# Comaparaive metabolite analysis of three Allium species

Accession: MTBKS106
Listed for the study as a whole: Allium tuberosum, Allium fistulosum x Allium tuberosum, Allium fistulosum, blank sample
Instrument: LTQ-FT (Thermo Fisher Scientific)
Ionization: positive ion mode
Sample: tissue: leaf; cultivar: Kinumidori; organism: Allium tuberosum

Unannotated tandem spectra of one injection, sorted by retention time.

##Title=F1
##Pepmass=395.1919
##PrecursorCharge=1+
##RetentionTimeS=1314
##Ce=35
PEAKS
mz:127.0681 i:27
mz:129.0879 i:34
mz:147.0985 i:24
mz:230.9334 i:209
mz:248.9503 i:182
mz:297.1676 i:30
mz:333.0438 i:29
mz:341.2092 i:43
mz:358.8198 i:99
mz:376.2285 i:92
mz:377.0416 i:999
END

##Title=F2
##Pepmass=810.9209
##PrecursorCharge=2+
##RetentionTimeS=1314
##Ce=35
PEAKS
mz:308.1855 i:29
mz:456.0857 i:22
mz:666.0616 i:149
mz:680.0888 i:457
mz:680.9427 i:66
mz:722.6439 i:126
mz:727.6508 i:46
mz:728.4478 i:26
mz:736.5930 i:999
mz:737.4661 i:108
mz:788.1019 i:173
mz:788.9731 i:31
mz:793.1567 i:71
mz:794.0092 i:30
mz:801.7509 i:38
mz:994.4289 i:39
mz:995.5137 i:20
mz:1065.4829 i:69
mz:1066.5502 i:42
mz:1164.5242 i:138
mz:1165.4677 i:113
mz:1166.6215 i:26
mz:1221.5902 i:77
mz:1222.6626 i:40
END

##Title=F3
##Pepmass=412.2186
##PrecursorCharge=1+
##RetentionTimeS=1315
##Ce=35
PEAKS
mz:255.1353 i:74
mz:262.0695 i:43
mz:265.2717 i:56
mz:267.7392 i:72
mz:271.0023 i:68
mz:283.0182 i:172
mz:292.0974 i:52
mz:308.9875 i:169
mz:319.1570 i:42
mz:325.2948 i:419
mz:326.1692 i:69
mz:327.0480 i:39
mz:329.0537 i:64
mz:339.0868 i:53
mz:343.2505 i:121
mz:343.9392 i:423
mz:350.1377 i:72
mz:351.7941 i:44
mz:355.7948 i:56
mz:367.9865 i:70
mz:371.0116 i:69
mz:381.2788 i:144
mz:394.2193 i:442
mz:394.9592 i:999
mz:396.0784 i:250
mz:397.0384 i:566
mz:403.2528 i:38
mz:403.9126 i:42
END

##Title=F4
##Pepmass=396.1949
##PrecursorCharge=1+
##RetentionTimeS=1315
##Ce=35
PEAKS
mz:127.0713 i:30
mz:146.9841 i:29
mz:147.9696 i:22
mz:230.9273 i:102
mz:232.0409 i:125
mz:248.8758 i:63
mz:250.0148 i:97
mz:324.0032 i:24
mz:334.0948 i:31
mz:341.9502 i:96
mz:360.0826 i:95
mz:377.3657 i:240
mz:377.9767 i:999
mz:380.9963 i:24
END

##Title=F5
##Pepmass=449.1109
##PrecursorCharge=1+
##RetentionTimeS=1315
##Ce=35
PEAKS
mz:363.0411 i:119
mz:405.0354 i:999
END

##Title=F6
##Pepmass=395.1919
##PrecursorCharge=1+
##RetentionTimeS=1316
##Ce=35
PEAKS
mz:127.1409 i:45
mz:129.1642 i:43
mz:147.0154 i:41
mz:213.0144 i:32
mz:231.0583 i:167
mz:248.8691 i:165
mz:323.2110 i:31
mz:333.1223 i:41
mz:341.0093 i:48
mz:358.6944 i:125
mz:376.1936 i:66
mz:376.8795 i:999
END

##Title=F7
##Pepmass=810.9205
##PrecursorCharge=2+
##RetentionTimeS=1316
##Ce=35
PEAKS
mz:308.2839 i:50
mz:421.1517 i:24
mz:555.2567 i:32
mz:657.6390 i:42
mz:666.0387 i:219
mz:666.8968 i:32
mz:671.1922 i:41
mz:679.8516 i:481
mz:680.5048 i:405
mz:722.5978 i:180
mz:723.5029 i:25
mz:727.9159 i:61
mz:736.3392 i:999
mz:736.9935 i:951
mz:788.0948 i:323
mz:788.9197 i:48
mz:793.1357 i:188
mz:793.9647 i:66
mz:801.3635 i:31
mz:994.5629 i:64
mz:995.3974 i:32
mz:1065.4650 i:131
mz:1066.5750 i:70
mz:1164.4518 i:261
mz:1165.4697 i:171
mz:1166.6646 i:44
mz:1221.5615 i:116
mz:1222.6243 i:52
END

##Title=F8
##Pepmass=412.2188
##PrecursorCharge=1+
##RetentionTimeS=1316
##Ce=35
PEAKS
mz:243.1161 i:63
mz:243.9731 i:78
mz:255.2065 i:87
mz:322.2720 i:62
mz:325.0514 i:673
mz:326.1510 i:134
mz:334.1854 i:81
mz:338.9977 i:68
mz:339.9464 i:75
mz:343.8605 i:180
mz:351.9105 i:219
mz:356.2968 i:103
mz:365.2617 i:148
mz:366.8743 i:112
mz:367.8845 i:115
mz:376.3578 i:68
mz:380.0194 i:58
mz:381.4078 i:283
mz:382.3021 i:123
mz:388.9630 i:67
mz:393.9905 i:999
mz:394.9803 i:645
mz:396.0064 i:442
mz:397.1080 i:849
mz:397.9619 i:64
mz:399.1438 i:88
mz:401.0510 i:177
mz:401.8390 i:217
END

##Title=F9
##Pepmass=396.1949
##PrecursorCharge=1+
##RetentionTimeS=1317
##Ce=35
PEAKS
mz:147.0855 i:37
mz:230.9571 i:110
mz:232.0707 i:112
mz:238.0597 i:21
mz:248.8898 i:68
mz:250.0754 i:79
mz:334.1562 i:53
mz:341.8513 i:88
mz:359.9063 i:78
mz:377.8976 i:999
mz:381.0144 i:26
END

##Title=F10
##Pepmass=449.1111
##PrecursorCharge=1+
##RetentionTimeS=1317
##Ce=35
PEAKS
mz:363.1228 i:138
mz:404.4669 i:70
mz:405.0759 i:999
END

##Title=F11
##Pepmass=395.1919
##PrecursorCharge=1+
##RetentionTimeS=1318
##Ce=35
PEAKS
mz:156.0310 i:49
mz:189.0811 i:58
mz:213.1734 i:85
mz:221.0162 i:210
mz:229.9802 i:98
mz:230.9727 i:64
mz:237.8321 i:49
mz:249.0551 i:163
mz:279.3470 i:54
mz:289.2292 i:92
mz:293.3259 i:79
mz:312.1858 i:112
mz:334.9776 i:168
mz:336.2459 i:69
mz:337.0404 i:50
mz:339.0775 i:89
mz:339.9407 i:323
mz:349.2213 i:105
mz:350.9554 i:526
mz:363.1874 i:497
mz:363.9398 i:54
mz:368.1407 i:126
mz:376.9513 i:999
mz:378.8265 i:180
mz:380.0339 i:761
mz:381.0394 i:201
mz:387.0658 i:203
mz:393.1338 i:49
END

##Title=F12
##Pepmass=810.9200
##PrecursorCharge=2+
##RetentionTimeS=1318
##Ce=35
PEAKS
mz:308.2244 i:45
mz:456.2769 i:22
mz:538.2460 i:41
mz:666.0347 i:191
mz:666.8915 i:26
mz:680.0499 i:915
mz:680.8841 i:105
mz:722.6094 i:230
mz:723.4631 i:27
mz:727.4186 i:72
mz:728.1002 i:46
mz:736.3404 i:999
mz:736.9542 i:894
mz:787.9216 i:202
mz:788.6334 i:174
mz:792.9410 i:64
mz:793.6352 i:133
mz:801.7635 i:59
mz:994.4376 i:82
mz:995.4282 i:35
mz:1065.5525 i:130
mz:1066.5391 i:69
mz:1164.5645 i:321
mz:1165.5536 i:171
mz:1166.6733 i:55
mz:1221.5477 i:123
mz:1222.6622 i:59
mz:1223.6409 i:30
END

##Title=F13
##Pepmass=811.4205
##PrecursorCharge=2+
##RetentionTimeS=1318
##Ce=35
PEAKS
mz:308.1840 i:43
mz:456.1861 i:28
mz:538.3087 i:40
mz:555.1888 i:28
mz:666.0439 i:222
mz:666.9258 i:54
mz:680.1249 i:796
mz:681.0530 i:133
mz:722.6310 i:197
mz:723.4805 i:40
mz:727.7681 i:64
mz:728.7041 i:24
mz:736.3133 i:931
mz:737.1493 i:999
mz:788.1418 i:293
mz:788.9487 i:83
mz:792.7599 i:47
mz:793.6090 i:138
mz:801.6872 i:94
mz:994.4556 i:55
mz:995.4774 i:44
mz:1065.4698 i:138
mz:1066.5439 i:60
mz:1164.5483 i:254
mz:1165.5553 i:147
mz:1166.5522 i:71
mz:1221.5583 i:125
mz:1222.5553 i:60
END

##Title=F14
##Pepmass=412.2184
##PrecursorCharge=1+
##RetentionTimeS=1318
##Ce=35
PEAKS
mz:210.0984 i:46
mz:264.1252 i:46
mz:283.1505 i:69
mz:291.9676 i:45
mz:295.1501 i:60
mz:309.0770 i:170
mz:310.1598 i:64
mz:321.2964 i:52
mz:325.0413 i:524
mz:326.0844 i:999
mz:327.0424 i:55
mz:334.0845 i:68
mz:342.9959 i:115
mz:345.9196 i:105
mz:351.0994 i:101
mz:352.0369 i:201
mz:366.2797 i:43
mz:367.1089 i:116
mz:367.9445 i:331
mz:374.9592 i:81
mz:377.2572 i:80
mz:381.4178 i:196
mz:384.0246 i:95
mz:393.9294 i:565
mz:395.1317 i:128
mz:396.0232 i:173
mz:397.0766 i:676
mz:403.7058 i:103
END

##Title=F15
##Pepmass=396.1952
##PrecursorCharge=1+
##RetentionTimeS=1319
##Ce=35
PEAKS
mz:218.0807 i:45
mz:230.8904 i:152
mz:231.9660 i:183
mz:250.0158 i:66
mz:262.1028 i:59
mz:284.1031 i:56
mz:312.9783 i:80
mz:324.0854 i:69
mz:334.3100 i:68
mz:335.9106 i:204
mz:338.9028 i:134
mz:340.3741 i:41
mz:341.4234 i:72
mz:343.2412 i:34
mz:350.1168 i:68
mz:351.1818 i:40
mz:352.0897 i:87
mz:360.0273 i:81
mz:361.0801 i:39
mz:364.0775 i:43
mz:365.1725 i:100
mz:368.0786 i:66
mz:369.0967 i:86
mz:377.9245 i:999
mz:379.0722 i:42
mz:380.0220 i:133
mz:380.9542 i:389
mz:381.8497 i:239
END

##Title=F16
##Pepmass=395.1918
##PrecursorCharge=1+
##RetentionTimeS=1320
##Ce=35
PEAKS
mz:173.1049 i:92
mz:181.1817 i:105
mz:201.1547 i:70
mz:231.2398 i:161
mz:264.3192 i:61
mz:265.2879 i:61
mz:279.8859 i:97
mz:294.3565 i:170
mz:309.1397 i:115
mz:312.1228 i:55
mz:323.9723 i:61
mz:335.3247 i:169
mz:337.1403 i:195
mz:348.9653 i:66
mz:351.0477 i:999
mz:353.8703 i:154
mz:359.3414 i:96
mz:365.3542 i:124
mz:367.1858 i:314
mz:373.0277 i:61
mz:377.2210 i:902
mz:378.9956 i:605
mz:380.0389 i:726
mz:381.0103 i:292
mz:384.8921 i:135
mz:386.1849 i:133
mz:386.8319 i:208
mz:390.9696 i:74
END

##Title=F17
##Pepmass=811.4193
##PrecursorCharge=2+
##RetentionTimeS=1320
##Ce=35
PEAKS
mz:308.2807 i:24
mz:665.8347 i:80
mz:666.5225 i:56
mz:680.1088 i:434
mz:680.9632 i:92
mz:722.4213 i:83
mz:723.1823 i:93
mz:727.7715 i:32
mz:736.5689 i:999
mz:737.5292 i:200
mz:788.0621 i:177
mz:789.0251 i:49
mz:793.2864 i:61
mz:794.0645 i:30
mz:801.8803 i:74
mz:994.4528 i:44
mz:995.5024 i:23
mz:1065.5043 i:70
mz:1066.5441 i:39
mz:1164.5289 i:171
mz:1165.5071 i:91
mz:1166.5966 i:34
mz:1221.5741 i:60
mz:1222.5616 i:40
END

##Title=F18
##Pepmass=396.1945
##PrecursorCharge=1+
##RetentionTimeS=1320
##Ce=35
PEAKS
mz:148.0884 i:37
mz:231.1805 i:102
mz:232.1201 i:129
mz:249.0404 i:57
mz:250.1259 i:38
mz:265.9297 i:36
mz:313.1436 i:120
mz:324.1879 i:60
mz:330.6645 i:77
mz:332.2051 i:40
mz:336.0158 i:73
mz:338.2783 i:37
mz:341.9091 i:69
mz:342.9199 i:81
mz:349.3018 i:38
mz:350.0894 i:75
mz:351.0553 i:39
mz:352.0395 i:120
mz:355.2300 i:50
mz:360.1870 i:49
mz:365.0644 i:170
mz:368.2115 i:43
mz:373.4132 i:73
mz:377.0595 i:116
mz:378.0438 i:999
mz:380.0921 i:93
mz:381.0163 i:136
mz:381.8997 i:115
END

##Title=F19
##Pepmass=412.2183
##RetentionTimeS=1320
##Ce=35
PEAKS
mz:173.1709 i:40
mz:190.2250 i:37
mz:266.0730 i:42
mz:267.3315 i:33
mz:273.8160 i:45
mz:290.3511 i:71
mz:309.0212 i:75
mz:324.9576 i:759
mz:326.1115 i:999
mz:340.2722 i:34
mz:351.9170 i:446
mz:352.7223 i:116
mz:353.7570 i:32
mz:366.0570 i:98
mz:368.1568 i:442
mz:377.1496 i:29
mz:381.2849 i:363
mz:382.1602 i:41
mz:383.7358 i:101
mz:389.3623 i:64
mz:393.2570 i:46
mz:394.1871 i:409
mz:395.4417 i:119
mz:396.0714 i:79
mz:397.1251 i:864
mz:398.0477 i:68
mz:399.2139 i:41
mz:400.6575 i:190
END

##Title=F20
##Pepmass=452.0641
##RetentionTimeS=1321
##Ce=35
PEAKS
mz:174.0232 i:51
mz:250.2446 i:136
mz:252.1961 i:70
mz:271.1696 i:999
mz:282.1859 i:60
mz:288.2185 i:104
mz:289.3429 i:199
mz:320.2595 i:95
mz:332.2795 i:110
mz:338.1298 i:102
mz:364.2643 i:61
mz:365.9085 i:66
mz:368.2030 i:91
mz:371.3272 i:91
mz:380.0914 i:94
mz:388.1918 i:205
mz:396.0833 i:54
mz:405.9265 i:815
mz:406.9205 i:123
mz:408.1423 i:167
mz:423.6875 i:161
mz:426.7921 i:86
mz:428.5084 i:137
mz:433.2113 i:739
mz:434.1803 i:388
mz:436.1289 i:133
mz:436.8892 i:89
mz:438.0113 i:165
END

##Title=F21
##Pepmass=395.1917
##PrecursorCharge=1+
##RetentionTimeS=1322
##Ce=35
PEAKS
mz:127.1269 i:99
mz:129.0633 i:106
mz:189.1163 i:38
mz:227.1738 i:46
mz:230.8943 i:220
mz:233.1378 i:84
mz:244.8685 i:41
mz:249.1328 i:181
mz:250.9768 i:49
mz:266.0975 i:56
mz:309.0179 i:258
mz:311.0995 i:83
mz:323.2268 i:42
mz:324.9048 i:67
mz:331.0251 i:47
mz:337.0450 i:56
mz:338.2651 i:42
mz:341.1472 i:60
mz:349.0347 i:200
mz:351.0697 i:961
mz:354.3237 i:42
mz:358.7945 i:97
mz:363.2910 i:76
mz:367.2391 i:47
mz:376.9933 i:999
mz:378.9698 i:204
mz:380.0035 i:232
mz:380.9254 i:143
END

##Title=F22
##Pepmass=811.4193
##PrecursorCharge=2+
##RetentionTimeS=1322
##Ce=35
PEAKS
mz:308.2762 i:26
mz:456.2769 i:20
mz:666.0667 i:133
mz:680.0670 i:449
mz:681.0479 i:101
mz:722.6647 i:135
mz:723.5810 i:22
mz:727.6930 i:39
mz:736.5643 i:999
mz:737.4698 i:163
mz:788.1425 i:182
mz:789.1306 i:43
mz:793.2352 i:88
mz:794.0319 i:48
mz:801.6579 i:49
mz:994.4504 i:39
mz:995.5808 i:24
mz:1065.4436 i:75
mz:1066.4954 i:55
mz:1164.5464 i:162
mz:1165.5586 i:103
mz:1166.5259 i:28
mz:1221.5643 i:69
mz:1222.5321 i:44
mz:1223.5244 i:23
END

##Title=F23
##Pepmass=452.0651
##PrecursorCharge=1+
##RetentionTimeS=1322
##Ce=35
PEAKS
mz:187.1209 i:108
mz:258.0867 i:65
mz:271.2452 i:999
mz:289.2870 i:105
mz:302.1823 i:119
mz:314.1075 i:98
mz:317.3133 i:66
mz:335.0620 i:88
mz:350.1946 i:114
mz:370.9823 i:233
mz:372.3264 i:233
mz:381.7948 i:90
mz:385.7290 i:77
mz:387.1269 i:238
mz:391.6795 i:342
mz:392.7500 i:325
mz:397.0871 i:74
mz:405.5003 i:512
mz:406.1149 i:823
mz:406.8568 i:93
mz:408.3228 i:208
mz:411.3105 i:78
mz:420.0703 i:123
mz:420.8096 i:124
mz:434.5292 i:629
mz:435.4110 i:94
mz:436.9096 i:810
mz:437.7645 i:121
END

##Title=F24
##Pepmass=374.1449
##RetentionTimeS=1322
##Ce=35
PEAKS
mz:127.0586 i:213
mz:129.0874 i:25
mz:145.1241 i:28
mz:157.1071 i:30
mz:171.1447 i:56
mz:175.1008 i:69
mz:189.1059 i:36
mz:195.0005 i:98
mz:199.0001 i:76
mz:211.0852 i:40
mz:216.9411 i:183
mz:231.0009 i:135
mz:234.9323 i:100
mz:248.2399 i:82
mz:249.0096 i:135
mz:266.0072 i:95
mz:303.1134 i:110
mz:319.9574 i:44
mz:320.9465 i:467
mz:338.8552 i:999
mz:356.1783 i:24
END

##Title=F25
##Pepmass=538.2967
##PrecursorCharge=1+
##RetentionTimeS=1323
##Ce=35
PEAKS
mz:272.0855 i:100
mz:290.2332 i:460
mz:295.0689 i:70
mz:298.2113 i:56
mz:311.7678 i:100
mz:353.2116 i:59
mz:357.3042 i:75
mz:358.2292 i:121
mz:376.2684 i:60
mz:407.2399 i:61
mz:448.8901 i:56
mz:451.1784 i:172
mz:452.2145 i:59
mz:456.8815 i:191
mz:464.2356 i:54
mz:470.0759 i:127
mz:474.0107 i:56
mz:476.0509 i:153
mz:488.0109 i:61
mz:492.0649 i:118
mz:494.2607 i:167
mz:495.9855 i:62
mz:502.3649 i:126
mz:506.3785 i:93
mz:510.1535 i:76
mz:520.1537 i:999
mz:521.2503 i:237
mz:529.5823 i:72
END

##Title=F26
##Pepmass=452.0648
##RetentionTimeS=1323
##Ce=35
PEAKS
mz:225.0853 i:79
mz:239.1524 i:58
mz:245.0172 i:105
mz:256.1544 i:66
mz:271.3206 i:461
mz:302.1401 i:157
mz:313.3282 i:61
mz:315.1243 i:92
mz:322.9196 i:69
mz:328.2748 i:80
mz:332.3120 i:139
mz:336.9609 i:83
mz:344.3229 i:117
mz:365.9281 i:93
mz:371.7379 i:85
mz:377.8177 i:92
mz:391.6992 i:137
mz:405.9400 i:999
mz:407.8936 i:189
mz:410.9798 i:138
mz:415.0894 i:118
mz:416.0268 i:164
mz:420.1472 i:150
mz:423.1400 i:110
mz:424.0014 i:76
mz:433.2943 i:645
mz:434.1184 i:315
mz:436.8974 i:179
END

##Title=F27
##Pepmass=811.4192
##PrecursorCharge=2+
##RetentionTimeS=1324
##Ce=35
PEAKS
mz:308.2537 i:35
mz:439.1978 i:32
mz:456.2137 i:30
mz:666.0797 i:176
mz:666.9164 i:62
mz:679.8322 i:393
mz:680.4977 i:470
mz:681.4138 i:35
mz:722.6382 i:250
mz:723.6230 i:46
mz:727.7162 i:72
mz:728.4313 i:31
mz:736.2852 i:956
mz:737.0216 i:999
mz:737.9178 i:66
mz:788.1404 i:299
mz:789.1819 i:80
mz:793.2005 i:122
mz:794.0430 i:79
mz:801.8018 i:80
mz:994.4193 i:51
mz:1065.4203 i:116
mz:1066.4696 i:80
mz:1164.5791 i:268
mz:1165.5742 i:165
mz:1166.5515 i:38
mz:1221.6150 i:83
mz:1222.5623 i:85
END

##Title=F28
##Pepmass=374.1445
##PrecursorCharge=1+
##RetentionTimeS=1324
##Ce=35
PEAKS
mz:127.1079 i:347
mz:145.0841 i:30
mz:157.1060 i:37
mz:171.1864 i:69
mz:175.1769 i:95
mz:176.1355 i:32
mz:189.1247 i:54
mz:193.1013 i:20
mz:195.0531 i:91
mz:199.0308 i:95
mz:211.1510 i:58
mz:212.2042 i:32
mz:213.1647 i:21
mz:217.0694 i:231
mz:230.9883 i:181
mz:235.1039 i:112
mz:248.0424 i:85
mz:248.9926 i:202
mz:266.0145 i:95
mz:303.2114 i:98
mz:320.3560 i:139
mz:321.0381 i:471
mz:338.3220 i:167
mz:338.9675 i:999
END

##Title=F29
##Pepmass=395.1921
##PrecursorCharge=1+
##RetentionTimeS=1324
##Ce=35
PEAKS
mz:251.1836 i:38
mz:261.8872 i:28
mz:263.0863 i:26
mz:265.3191 i:23
mz:292.9873 i:25
mz:309.2226 i:199
mz:313.1863 i:23
mz:321.1035 i:25
mz:323.0837 i:26
mz:337.3384 i:24
mz:338.3755 i:48
mz:339.2415 i:46
mz:340.2777 i:23
mz:341.0871 i:26
mz:349.2513 i:30
mz:351.0967 i:999
mz:359.0976 i:32
mz:363.2401 i:41
mz:364.4491 i:31
mz:367.1444 i:37
mz:368.3209 i:54
mz:371.8248 i:55
mz:377.0504 i:241
mz:378.9450 i:88
mz:380.0095 i:144
mz:381.1696 i:78
mz:385.4760 i:32
END

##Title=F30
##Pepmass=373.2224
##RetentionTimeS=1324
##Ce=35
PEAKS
mz:109.1074 i:24
mz:119.0423 i:67
mz:133.0411 i:101
mz:164.1351 i:24
mz:175.1183 i:999
mz:180.2300 i:35
mz:193.0083 i:177
mz:211.1563 i:809
mz:308.2389 i:21
mz:313.2374 i:34
mz:326.9779 i:23
mz:328.2439 i:25
mz:329.0684 i:42
mz:337.2770 i:27
mz:343.3366 i:37
mz:354.8861 i:44
mz:355.7940 i:54
mz:357.1314 i:112
END

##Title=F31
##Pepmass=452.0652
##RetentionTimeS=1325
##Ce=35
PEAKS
mz:245.1486 i:203
mz:255.3008 i:151
mz:271.2158 i:836
mz:288.1404 i:74
mz:289.0408 i:188
mz:291.0819 i:98
mz:313.0606 i:78
mz:348.8532 i:76
mz:364.2784 i:92
mz:365.9804 i:87
mz:368.4485 i:82
mz:380.2813 i:102
mz:391.3096 i:110
mz:395.0593 i:124
mz:397.2133 i:315
mz:405.8309 i:918
mz:407.7046 i:148
mz:408.7086 i:138
mz:410.9788 i:99
mz:415.2170 i:281
mz:422.1046 i:180
mz:423.2323 i:120
mz:424.2773 i:88
mz:433.1535 i:999
mz:434.2404 i:171
mz:436.3552 i:264
mz:437.1581 i:109
mz:443.3925 i:184
END

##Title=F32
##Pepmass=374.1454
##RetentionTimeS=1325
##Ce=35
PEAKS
mz:127.0517 i:264
mz:145.0896 i:29
mz:157.0621 i:25
mz:171.2086 i:57
mz:175.1151 i:136
mz:187.0766 i:27
mz:189.0681 i:58
mz:195.0503 i:100
mz:199.0658 i:74
mz:211.0929 i:70
mz:212.1548 i:33
mz:213.1393 i:21
mz:217.0603 i:221
mz:230.2584 i:43
mz:231.0295 i:179
mz:235.1350 i:69
mz:248.1943 i:46
mz:249.0720 i:129
mz:266.1034 i:65
mz:303.0957 i:106
mz:320.2661 i:65
mz:320.8824 i:443
mz:338.8714 i:999
END

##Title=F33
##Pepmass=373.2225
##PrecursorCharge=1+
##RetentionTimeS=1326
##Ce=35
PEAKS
mz:119.1321 i:117
mz:175.1846 i:999
mz:193.1058 i:238
mz:208.1994 i:27
mz:211.2003 i:725
mz:326.9589 i:34
mz:329.1367 i:30
mz:355.1976 i:128
mz:356.9881 i:175
mz:367.3208 i:36
END

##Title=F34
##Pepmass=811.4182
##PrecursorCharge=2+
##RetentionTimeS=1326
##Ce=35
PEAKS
mz:308.2102 i:28
mz:538.2344 i:22
mz:665.8396 i:72
mz:666.6423 i:85
mz:680.0960 i:477
mz:681.0655 i:64
mz:722.3494 i:74
mz:723.2485 i:81
mz:727.6486 i:44
mz:728.4875 i:23
mz:736.6010 i:999
mz:737.4913 i:183
mz:788.1032 i:161
mz:789.1943 i:32
mz:792.7493 i:28
mz:793.3661 i:54
mz:794.1133 i:34
mz:801.8118 i:61
mz:994.5673 i:37
mz:995.5206 i:21
mz:1065.5016 i:68
mz:1066.5366 i:38
mz:1164.5438 i:155
mz:1165.5328 i:95
mz:1166.5416 i:34
mz:1221.5844 i:56
mz:1222.5774 i:50
END

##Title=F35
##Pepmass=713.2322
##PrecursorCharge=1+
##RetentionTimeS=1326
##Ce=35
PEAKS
mz:464.8285 i:90
mz:497.2276 i:83
mz:519.0460 i:106
mz:534.7448 i:211
mz:550.2349 i:186
mz:551.1750 i:95
mz:554.1270 i:75
mz:562.9968 i:76
mz:567.0261 i:85
mz:572.0723 i:64
mz:576.9238 i:83
mz:579.2034 i:111
mz:582.3118 i:143
mz:619.1956 i:183
mz:622.0602 i:79
mz:631.8670 i:204
mz:657.2379 i:97
mz:658.9886 i:178
mz:668.5795 i:98
mz:669.2397 i:165
mz:673.2007 i:110
mz:677.5460 i:999
mz:679.9080 i:109
mz:681.0953 i:155
mz:683.0498 i:99
mz:694.2197 i:73
mz:695.2559 i:633
mz:696.3279 i:68
END

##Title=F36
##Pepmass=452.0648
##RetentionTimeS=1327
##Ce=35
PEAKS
mz:221.2142 i:55
mz:271.1267 i:999
mz:276.0973 i:72
mz:289.1221 i:196
mz:296.8889 i:45
mz:319.0882 i:94
mz:347.8823 i:96
mz:352.1827 i:45
mz:366.2407 i:68
mz:367.1833 i:50
mz:368.0992 i:54
mz:370.6840 i:54
mz:379.2634 i:55
mz:384.9826 i:60
mz:391.2631 i:73
mz:405.9333 i:413
mz:408.3474 i:133
mz:415.4117 i:157
mz:420.3274 i:73
mz:422.1836 i:188
mz:423.3854 i:64
mz:424.1528 i:80
mz:430.4536 i:172
mz:433.1822 i:726
mz:434.2980 i:391
mz:437.0737 i:122
mz:438.2257 i:160
mz:440.3410 i:55
END

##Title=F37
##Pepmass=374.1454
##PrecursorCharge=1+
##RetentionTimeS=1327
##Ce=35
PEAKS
mz:108.9873 i:20
mz:126.9788 i:273
mz:143.1317 i:23
mz:145.0652 i:20
mz:157.1149 i:40
mz:171.1661 i:51
mz:175.1734 i:54
mz:176.1824 i:35
mz:187.0279 i:26
mz:189.1018 i:46
mz:193.1888 i:24
mz:194.7758 i:123
mz:199.1090 i:110
mz:211.0515 i:36
mz:212.2140 i:35
mz:213.0967 i:32
mz:217.1292 i:215
mz:231.1063 i:168
mz:234.9115 i:91
mz:248.2064 i:92
mz:249.1101 i:136
mz:266.0270 i:80
mz:303.0422 i:166
mz:320.2028 i:86
mz:320.9640 i:435
mz:338.8603 i:999
mz:356.2641 i:34
END

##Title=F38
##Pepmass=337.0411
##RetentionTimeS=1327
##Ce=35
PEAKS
mz:117.0660 i:70
mz:122.9904 i:132
mz:151.0406 i:21
mz:153.1034 i:41
mz:155.0612 i:68
mz:169.1546 i:42
mz:183.0614 i:85
mz:197.0527 i:999
mz:200.9656 i:62
mz:212.9736 i:162
mz:214.2662 i:100
mz:215.0508 i:611
mz:226.9499 i:39
mz:230.9942 i:28
mz:237.2083 i:32
mz:253.0018 i:29
mz:263.0446 i:59
mz:273.0031 i:42
mz:277.0016 i:70
mz:282.9882 i:45
mz:291.1537 i:37
mz:300.9722 i:308
mz:318.9643 i:612
mz:320.9770 i:91
END

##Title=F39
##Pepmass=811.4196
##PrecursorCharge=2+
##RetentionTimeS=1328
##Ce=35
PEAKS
mz:308.2611 i:27
mz:439.0706 i:28
mz:456.2500 i:20
mz:538.3632 i:23
mz:665.9686 i:120
mz:666.9637 i:34
mz:680.0895 i:496
mz:681.0562 i:89
mz:722.6257 i:144
mz:723.5627 i:25
mz:727.6110 i:30
mz:736.5859 i:999
mz:737.5137 i:196
mz:788.1351 i:211
mz:789.0933 i:56
mz:792.9343 i:25
mz:793.6050 i:64
mz:801.4295 i:24
mz:802.1026 i:52
mz:994.4431 i:48
mz:1065.3978 i:75
mz:1066.5171 i:40
mz:1164.5061 i:170
mz:1165.5520 i:105
mz:1166.6414 i:28
mz:1221.6450 i:61
mz:1222.6007 i:45
END

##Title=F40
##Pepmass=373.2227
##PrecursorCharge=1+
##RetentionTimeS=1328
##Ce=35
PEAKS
mz:133.0829 i:92
mz:164.0733 i:26
mz:175.1958 i:999
mz:193.1234 i:133
mz:211.0812 i:689
mz:283.0106 i:30
mz:313.0363 i:21
mz:316.3886 i:23
mz:355.0862 i:54
mz:357.1154 i:73
END

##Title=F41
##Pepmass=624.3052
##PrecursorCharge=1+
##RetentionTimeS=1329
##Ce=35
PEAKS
mz:231.1219 i:25
mz:259.1144 i:128
mz:282.2488 i:35
mz:294.1283 i:47
mz:295.1989 i:24
mz:312.1630 i:104
mz:330.1770 i:999
mz:440.1534 i:158
mz:606.3562 i:42
END

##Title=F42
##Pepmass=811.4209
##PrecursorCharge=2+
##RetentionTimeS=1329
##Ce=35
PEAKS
mz:308.2814 i:26
mz:666.0579 i:91
mz:667.1068 i:29
mz:679.7979 i:242
mz:680.5061 i:276
mz:681.4677 i:26
mz:722.6851 i:139
mz:723.5526 i:38
mz:727.7843 i:36
mz:736.6118 i:999
mz:737.5444 i:151
mz:787.8676 i:97
mz:788.6138 i:131
mz:793.2338 i:70
mz:794.1802 i:34
mz:801.7005 i:57
mz:994.4292 i:38
mz:1065.5474 i:64
mz:1066.5039 i:34
mz:1164.5974 i:159
mz:1165.5929 i:97
mz:1166.6064 i:29
mz:1221.5670 i:55
mz:1222.6167 i:28
END

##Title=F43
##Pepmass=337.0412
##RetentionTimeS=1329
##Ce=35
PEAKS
mz:117.0445 i:70
mz:122.9836 i:134
mz:153.1009 i:51
mz:154.9416 i:76
mz:169.0126 i:37
mz:183.0645 i:68
mz:197.0138 i:999
mz:201.1037 i:62
mz:212.9674 i:124
mz:214.8638 i:647
mz:226.9803 i:65
mz:230.9579 i:24
mz:236.9878 i:22
mz:253.0972 i:23
mz:263.0792 i:53
mz:277.0099 i:97
mz:283.1631 i:60
mz:290.8703 i:30
mz:301.0266 i:267
mz:318.9899 i:578
mz:320.9557 i:95
END

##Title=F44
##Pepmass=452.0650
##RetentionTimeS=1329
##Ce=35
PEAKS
mz:199.1103 i:58
mz:243.2146 i:93
mz:245.2715 i:68
mz:247.0901 i:56
mz:271.1573 i:999
mz:288.9817 i:165
mz:320.1507 i:90
mz:323.8619 i:60
mz:330.2932 i:73
mz:332.2546 i:97
mz:361.2244 i:113
mz:389.1734 i:76
mz:391.1271 i:165
mz:397.1370 i:91
mz:405.8552 i:469
mz:407.2298 i:164
mz:407.9991 i:87
mz:415.2936 i:63
mz:421.0921 i:90
mz:423.2068 i:80
mz:424.1988 i:75
mz:433.1000 i:655
mz:434.1373 i:372
mz:435.9803 i:75
mz:436.8971 i:283
mz:437.9301 i:84
mz:442.2393 i:123
mz:443.4246 i:65
END

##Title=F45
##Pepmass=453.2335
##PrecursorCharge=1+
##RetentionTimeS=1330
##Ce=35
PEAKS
mz:209.2341 i:80
mz:210.0435 i:69
mz:274.9888 i:128
mz:287.1882 i:48
mz:289.0285 i:79
mz:291.2063 i:258
mz:306.2614 i:51
mz:307.0256 i:171
mz:310.1550 i:52
mz:313.0900 i:54
mz:336.2989 i:136
mz:349.2096 i:76
mz:350.4059 i:47
mz:366.9271 i:111
mz:393.0478 i:107
mz:395.1825 i:97
mz:405.9548 i:52
mz:407.0695 i:199
mz:409.2374 i:96
mz:416.9863 i:52
mz:422.4678 i:68
mz:425.1761 i:78
mz:434.5070 i:855
mz:435.3064 i:999
mz:436.0389 i:56
mz:437.3266 i:154
mz:438.0041 i:60
mz:439.3067 i:70
END

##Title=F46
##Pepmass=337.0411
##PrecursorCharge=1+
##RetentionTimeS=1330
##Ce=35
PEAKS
mz:117.0302 i:73
mz:123.0016 i:133
mz:143.1098 i:29
mz:153.1177 i:45
mz:155.0760 i:55
mz:169.1120 i:37
mz:183.0781 i:85
mz:197.0013 i:999
mz:201.0114 i:50
mz:213.0260 i:107
mz:214.8590 i:637
mz:227.0574 i:48
mz:231.1445 i:37
mz:257.0291 i:20
mz:262.8860 i:77
mz:272.9217 i:29
mz:276.9993 i:63
mz:283.0418 i:61
mz:291.1607 i:25
mz:300.9969 i:311
mz:319.0266 i:592
mz:321.0209 i:99
END

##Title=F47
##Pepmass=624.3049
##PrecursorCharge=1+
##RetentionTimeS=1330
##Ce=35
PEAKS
mz:259.1938 i:147
mz:282.2188 i:36
mz:294.1379 i:57
mz:295.2117 i:24
mz:312.1439 i:89
mz:321.2164 i:23
mz:330.1436 i:999
mz:440.1339 i:158
mz:606.2531 i:47
END

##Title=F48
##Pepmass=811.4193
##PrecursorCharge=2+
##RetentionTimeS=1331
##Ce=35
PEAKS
mz:308.2335 i:43
mz:456.2346 i:33
mz:538.2975 i:29
mz:666.0976 i:214
mz:666.8968 i:35
mz:671.2372 i:32
mz:680.0818 i:797
mz:680.9833 i:201
mz:722.6839 i:232
mz:723.4706 i:46
mz:727.6053 i:53
mz:728.3978 i:36
mz:736.2966 i:939
mz:737.0641 i:999
mz:788.1871 i:290
mz:789.1277 i:73
mz:793.6285 i:156
mz:801.6932 i:107
mz:802.6020 i:29
mz:994.4376 i:63
mz:995.5651 i:37
mz:1065.4199 i:103
mz:1066.4636 i:95
mz:1164.4708 i:279
mz:1165.5353 i:185
mz:1166.6105 i:59
mz:1221.6003 i:121
mz:1222.5638 i:66
END

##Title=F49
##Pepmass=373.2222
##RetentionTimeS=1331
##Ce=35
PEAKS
mz:133.1540 i:117
mz:175.1133 i:999
mz:193.0869 i:180
mz:211.1714 i:746
mz:326.9642 i:22
mz:355.0730 i:66
mz:357.1678 i:31
END

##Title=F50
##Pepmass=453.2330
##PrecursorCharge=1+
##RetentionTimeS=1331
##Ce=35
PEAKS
mz:209.2086 i:79
mz:247.0043 i:65
mz:277.2045 i:48
mz:287.0363 i:112
mz:291.1669 i:151
mz:306.9738 i:118
mz:311.2003 i:47
mz:313.2221 i:50
mz:315.1329 i:50
mz:331.0724 i:53
mz:333.2211 i:55
mz:339.2599 i:68
mz:363.1758 i:60
mz:367.1664 i:52
mz:369.9969 i:87
mz:376.8992 i:48
mz:389.7660 i:46
mz:392.9640 i:184
mz:406.9774 i:215
mz:409.0787 i:153
mz:417.1282 i:215
mz:431.1803 i:46
mz:434.3053 i:486
mz:435.2517 i:999
mz:436.1624 i:45
mz:437.1580 i:69
mz:438.0793 i:121
mz:439.2951 i:95
END

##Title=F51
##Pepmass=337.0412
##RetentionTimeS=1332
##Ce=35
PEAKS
mz:117.0616 i:85
mz:123.0298 i:115
mz:153.0457 i:51
mz:155.0493 i:57
mz:169.0995 i:32
mz:183.0579 i:74
mz:197.0067 i:999
mz:201.0276 i:67
mz:212.9902 i:116
mz:215.0410 i:561
mz:226.9638 i:44
mz:231.0355 i:27
mz:245.0328 i:20
mz:253.2617 i:22
mz:262.9689 i:59
mz:273.0703 i:30
mz:277.1089 i:89
mz:283.0071 i:45
mz:290.9838 i:28
mz:301.0078 i:310
mz:319.0736 i:657
mz:320.9692 i:121
END
